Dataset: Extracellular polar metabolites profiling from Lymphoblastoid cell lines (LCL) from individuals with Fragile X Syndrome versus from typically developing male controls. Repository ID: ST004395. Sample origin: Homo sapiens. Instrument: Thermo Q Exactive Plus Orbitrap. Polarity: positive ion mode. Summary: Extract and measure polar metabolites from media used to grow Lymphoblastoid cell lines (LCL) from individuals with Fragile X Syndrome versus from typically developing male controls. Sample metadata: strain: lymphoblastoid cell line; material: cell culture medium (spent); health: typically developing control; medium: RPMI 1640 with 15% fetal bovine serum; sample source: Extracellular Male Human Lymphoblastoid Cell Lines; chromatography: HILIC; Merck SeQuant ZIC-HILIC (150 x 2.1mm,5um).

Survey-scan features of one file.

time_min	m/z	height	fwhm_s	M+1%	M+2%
5.50	200.164	1.3e5	16	-	-
5.50	98.060	1.2e5	14	-	-
5.50	271.072	1.2e5	14	-	-
5.50	141.983	1.1e5	24	-	-
5.50	434.137	1.1e5	11	-	-
5.50	222.087	8.1e4	10	-	-
5.50	236.055	5.7e4	21	-	-
5.50	182.022	4.9e4	7	-	-
5.50	219.170	4.5e4	9	-	-
5.50	155.093	4.3e4	9	-	-
5.53	492.122	1.0e5	16	-	-
5.53	181.027	7.6e4	13	-	-
5.53	182.084	5.6e4	14	-	-
5.53	161.096	4.8e4	11	-	-
5.53	145.097	4.7e4	10	-	-
5.55	291.116	1.7e5	18	-	-
5.55	132.118	1.5e5	21	-	-
5.55	142.086	9.8e4	24	-	-
5.55	208.118	9.8e4	11	-	-
5.55	203.122	9.2e4	14	-	-
5.55	215.040	7.8e4	14	-	-
5.55	182.058	5.7e4	14	-	-
5.55	794.547	4.2e4	14	-	-
5.57	152.070	2.8e5	30	-	-
5.57	164.070	1.5e5	17	-	-
5.57	236.073	1.2e5	17	-	-
5.57	220.133	6.7e4	37	-	-
5.57	71.069	6.3e4	11	-	-
5.57	216.066	6.0e4	14	-	-
5.57	185.184	5.3e4	33	-	-
5.57	136.048	4.8e4	6	-	-
5.60	244.097	3.3e5	38	-	-
5.60	177.058	1.4e5	13	-	-
5.60	343.127	8.5e4	11	-	-
5.60	193.133	8.0e4	48	-	-
5.60	184.108	5.8e4	9	-	-
5.62	186.087	2.8e5	16	-	-
5.62	322.088	1.8e5	13	-	-
5.62	249.084	5.7e4	7	-	-
5.65	140.986	3.9e5	30	-	-
5.65	190.107	3.5e5	116	-	-
5.65	204.133	1.0e5	11	-	-
5.65	269.020	9.9e4	13	-	-
5.65	105.074	6.9e4	13	-	-
5.65	270.017	6.2e4	8	-	-
5.67	227.102	3.0e5	23	-	-
5.67	412.155	2.2e5	17	-	-
5.67	132.113	1.8e5	27	-	-
5.67	152.032	1.1e5	14	-	-
5.67	380.072	1.0e5	13	-	-
5.67	118.076	8.8e4	6	-	-
5.67	157.170	8.0e4	48	-	-
5.67	104.037	7.9e4	13	-	-
5.69	160.097	3.9e5	18	-	-
5.69	325.038	2.5e5	24	-	-
5.69	171.076	2.5e5	21	-	-
5.69	85.029	2.4e5	23	-	-
5.69	268.022	2.2e5	16	-	-
5.69	118.065	2.0e5	8	-	-
5.69	353.210	1.1e5	26	-	-
5.69	275.098	8.4e4	13	-	-
5.72	358.090	3.7e5	17	-	-
5.72	317.064	3.5e5	18	-	-
5.72	82.066	2.2e5	21	-	-
5.72	319.059	1.8e5	11	-	-
5.72	111.020	1.3e5	8	-	-
5.74	307.043	2.1e5	13	-	-
5.74	339.045	1.9e5	23	-	-
5.74	324.140	1.9e5	21	-	-
5.74	115.076	1.6e5	11	-	-
5.74	70.074	1.5e5	10	-	-
5.74	210.079	1.2e5	13	-	-
5.74	156.149	1.2e5	99	-	-
5.76	321.111	3.4e5	11	-	-
5.76	132.110	2.8e5	11	-	-
5.76	118.109	2.1e5	16	-	-
5.76	176.139	1.9e5	18	-	-
5.76	339.067	1.8e5	11	-	-
5.79	337.072	3.7e5	11	-	-
5.79	132.118	2.8e5	11	-	-
5.79	86.105	2.6e5	10	-	-
5.79	152.062	1.8e5	13	-	-
5.79	86.071	1.6e5	18	-	-
5.79	413.140	1.5e5	11	-	-
5.79	118.059	1.3e5	16	-	-
5.79	181.053	1.3e5	18	-	-
5.79	118.113	1.2e5	11	-	-
5.81	174.112	1.6e5	17	-	-
5.81	335.020	1.6e5	7	-	-
5.81	97.055	1.0e5	18	-	-
5.83	273.121	3.3e5	13	-	-
5.83	357.001	2.5e5	14	-	-
5.83	130.162	1.5e5	8	-	-
5.86	355.028	2.2e5	8	-	-
5.86	175.071	1.9e5	18	-	-
5.86	203.014	1.7e5	14	-	-
5.86	307.064	1.7e5	20	-	-
5.86	288.191	1.7e5	21	-	-
5.88	334.092	3.7e5	14	-	-
5.88	377.010	2.8e5	10	-	-
5.88	247.004	1.5e5	14	-	-
5.88	221.186	1.2e5	11	-	-
5.90	144.081	4.5e5	17	-	-
5.90	227.079	4.5e5	11	-	-
5.90	118.105	2.9e5	11	-	-
5.90	151.058	2.8e5	7	-	-
5.90	262.128	2.8e5	10	-	-
5.90	170.060	2.5e5	13	-	-
5.90	276.107	2.2e5	11	-	-
5.90	130.065	1.9e5	23	-	-
5.90	432.049	1.3e5	14	-	-
5.90	320.298	1.1e5	13	-	-
5.93	105.037	1.6e5	18	-	-
5.93	279.093	9.1e4	16	-	-
5.93	71.050	6.8e4	43	-	-
5.95	299.121	4.6e5	13	-	-
5.95	132.081	3.7e5	17	-	-
5.95	194.022	2.2e5	9	-	-
5.95	410.067	1.7e5	11	-	-
5.95	277.139	1.0e5	11	-	-
5.95	302.043	1.0e5	10	-	-
5.95	502.315	8.7e4	42	-	-
5.98	302.121	3.6e5	13	-	-
5.98	248.149	2.9e5	21	-	-
5.98	118.095	2.9e5	6	-	-
5.98	119.094	1.8e5	9	-	-
5.98	708.510	1.6e5	33	-	-
5.98	236.072	1.4e5	13	-	-
5.98	166.107	1.3e5	10	-	-
5.98	179.126	9.9e4	76	-	-
6.00	126.066	3.1e5	20	-	-
6.00	155.154	1.7e5	14	-	-
6.00	143.118	1.0e5	46	-	-
6.00	177.134	7.0e4	10	-	-
6.00	83.086	6.4e4	46	-	-
6.00	187.123	5.2e4	16	-	-
6.00	280.090	4.5e4	13	-	-
6.02	157.076	2.5e5	24	-	-
6.02	134.117	1.8e5	37	-	-
6.02	189.087	1.7e5	16	-	-
6.02	169.133	7.4e4	42	-	-
6.02	367.149	7.4e4	12	-	-
6.02	368.424	6.9e4	45	-	-
6.02	201.087	6.2e4	7	-	-
6.02	160.152	5.9e4	45	-	-
6.05	137.071	6.5e4	27	-	-
6.05	663.452	4.3e4	17	-	-
6.07	257.128	1.1e5	27	-	-
6.07	128.107	7.1e4	40	-	-
6.07	220.118	5.8e4	20	-	-
6.07	155.081	5.1e4	20	-	-
6.07	182.081	4.7e4	19	-	-
6.07	192.138	4.6e4	19	-	-
6.07	182.117	3.9e4	17	-	-
6.10	129.066	1.5e5	20	-	-
6.10	203.139	8.8e4	13	-	-
6.10	145.076	6.7e4	27	-	-
6.10	234.144	5.4e4	9	-	-
6.10	159.157	5.3e4	40	-	-
6.10	173.165	5.2e4	45	-	-
6.10	388.341	5.1e4	29	-	-
6.10	138.091	4.7e4	25	-	-
6.10	168.113	4.4e4	26	-	-
6.12	160.108	3.3e5	17	-	-
6.12	258.108	2.9e5	23	15	-
6.12	119.016	2.4e5	14	-	-
6.12	100.051	2.1e5	17	-	-
6.12	199.063	1.6e5	13	-	-
6.12	428.275	1.2e5	46	-	-
6.12	147.076	9.0e4	16	-	-
6.12	221.095	7.3e4	14	-	-
6.12	298.166	7.1e4	7	-	-
6.12	250.079	6.3e4	17	-	-
6.12	150.128	5.9e4	39	-	-
6.12	110.097	5.8e4	45	-	-
6.12	161.096	5.8e4	36	-	-
6.12	181.014	5.6e4	40	-	-
6.12	136.043	5.4e4	25	-	-
6.12	222.006	5.2e4	7	-	-
6.12	303.166	5.1e4	13	-	-
6.12	184.072	3.7e4	14	-	-
6.14	267.155	1.2e5	17	-	-
6.14	186.061	1.2e5	14	-	-
6.14	220.011	1.0e5	14	-	-
6.14	141.102	8.1e4	49	-	-
6.14	310.130	6.1e4	10	-	-
6.14	132.981	5.7e4	27	-	-
6.14	200.103	5.2e4	16	-	-
6.14	240.959	5.1e4	12	-	-
6.14	84.056	4.7e4	36	-	-
6.17	266.074	4.4e5	19	13	-
6.17	186.076	3.1e5	19	14	-
6.17	244.092	2.8e5	16	-	-
6.17	169.076	1.5e5	23	-	-
6.17	126.055	1.3e5	39	-	-
6.17	175.086	8.2e4	38	-	-
6.17	277.199	7.9e4	45	-	-
6.17	113.103	6.9e4	25	-	-
6.17	241.993	5.7e4	10	-	-
6.17	183.091	5.1e4	12	-	-
